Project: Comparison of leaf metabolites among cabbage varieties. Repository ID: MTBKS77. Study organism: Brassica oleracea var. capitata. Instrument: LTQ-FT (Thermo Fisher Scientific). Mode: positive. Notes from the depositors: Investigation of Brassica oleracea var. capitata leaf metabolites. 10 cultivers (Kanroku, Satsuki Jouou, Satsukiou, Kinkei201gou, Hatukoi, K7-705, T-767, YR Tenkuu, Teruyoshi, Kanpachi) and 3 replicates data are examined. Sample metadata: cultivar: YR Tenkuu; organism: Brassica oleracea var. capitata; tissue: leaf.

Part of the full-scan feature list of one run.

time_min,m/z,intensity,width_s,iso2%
47.16,540.593,1.3e4,74,-
47.19,266.232,2.3e4,20,-
47.19,235.165,1.5e4,16,-
47.19,1119.652,1.4e4,137,-
47.22,1121.731,1.3e4,25,-
47.22,612.288,8.5e3,22,-
47.22,610.210,6.9e3,14,-
47.22,377.050,6.0e3,13,-
47.25,556.172,2.3e4,43,-
47.28,308.000,2.8e4,9,-
47.28,309.997,2.7e4,14,-
47.28,540.956,9.1e3,27,-
47.28,1120.652,9.0e3,16,-
47.31,269.815,1.0e4,14,-
47.37,565.349,9.7e3,20,-
47.37,1139.729,8.1e3,38,-
47.40,810.454,1.3e4,13,-
47.40,376.051,8.6e3,38,-
47.40,611.167,7.9e3,20,-
47.43,308.000,3.4e4,20,-
47.43,327.271,3.0e4,31,-
47.43,382.029,3.0e4,34,-
47.43,469.353,2.9e4,159,-
47.43,1495.742,1.7e4,190,-
47.43,379.029,1.3e4,77,-
47.43,633.375,9.1e3,21,-
47.46,1123.715,3.9e4,32,-
47.46,810.938,1.3e4,83,-
47.46,1127.693,1.1e4,16,-
47.49,1272.731,9.9e3,20,-
47.49,756.519,6.8e3,14,-
47.52,345.282,1.6e4,41,-
47.55,537.149,1.9e4,145,-
47.55,298.274,1.3e4,9,-
47.55,1101.766,8.8e3,56,-
47.55,776.233,8.5e3,25,-
47.58,249.206,1.6e4,45,-
47.58,379.047,1.0e4,36,-
47.58,540.927,7.1e3,25,-
47.61,497.111,8.9e3,20,-
47.67,327.271,3.1e4,18,-
47.67,309.997,3.0e4,14,-
47.67,376.021,1.7e4,45,-
47.70,555.175,2.5e4,140,-
47.70,780.534,6.9e3,18,-
47.70,327.264,5.7e3,16,-
47.70,1220.786,5.6e3,11,-
47.73,359.754,1.2e4,18,-
47.76,380.038,2.0e4,12,-
47.76,1125.726,1.5e4,18,-
47.76,612.289,1.3e4,43,-
47.79,310.310,1.3e4,11,-
47.79,555.182,8.6e3,14,-
47.79,811.902,8.2e3,9,-
47.79,710.475,6.6e3,18,-
47.82,898.631,1.2e4,25,-
47.82,359.743,1.1e4,14,-
47.82,1139.696,8.8e3,14,-
47.85,630.191,1.3e4,84,-
47.85,554.155,8.8e3,16,-
47.85,1118.792,6.8e3,16,-
47.88,235.165,2.2e4,14,-
47.88,266.232,1.9e4,12,-
47.88,310.310,1.5e4,18,-
47.88,378.013,6.9e3,16,-
47.88,727.397,6.6e3,16,-
47.91,382.029,3.3e4,27,-
47.93,1123.790,1.0e4,13,-
47.96,308.000,3.0e4,9,-
47.96,235.165,2.3e4,7,-
47.96,611.166,1.2e4,7,-
47.99,345.282,1.7e4,7,-
47.99,1121.732,1.4e4,16,-
47.99,680.480,1.0e4,27,-
47.99,519.138,9.3e3,39,-
48.02,223.561,1.0e4,12,-
48.05,1124.721,3.4e4,39,-
48.05,376.021,1.5e4,13,-
48.05,1107.677,7.1e3,11,-
48.09,235.165,2.6e4,56,-
48.09,309.997,2.5e4,25,-
48.09,359.749,1.2e4,14,-
48.09,728.332,6.0e3,16,-
48.12,308.000,3.4e4,11,-
48.12,266.232,2.0e4,25,-
48.12,1101.633,1.2e4,20,-
48.15,377.032,1.6e4,70,-
48.15,345.282,1.5e4,24,-
48.15,1060.681,1.0e4,20,-
48.15,1139.694,8.3e3,9,-
48.18,727.395,7.5e3,24,-
48.21,727.348,1.4e4,50,-
48.24,309.997,2.7e4,11,-
48.24,714.507,2.6e4,55,-
48.24,378.048,9.1e3,123,-
48.27,628.173,1.2e4,14,-
48.27,540.927,7.1e3,22,-
48.30,726.344,2.6e4,20,-
48.30,641.271,1.8e4,11,-
48.33,327.271,3.0e4,43,-
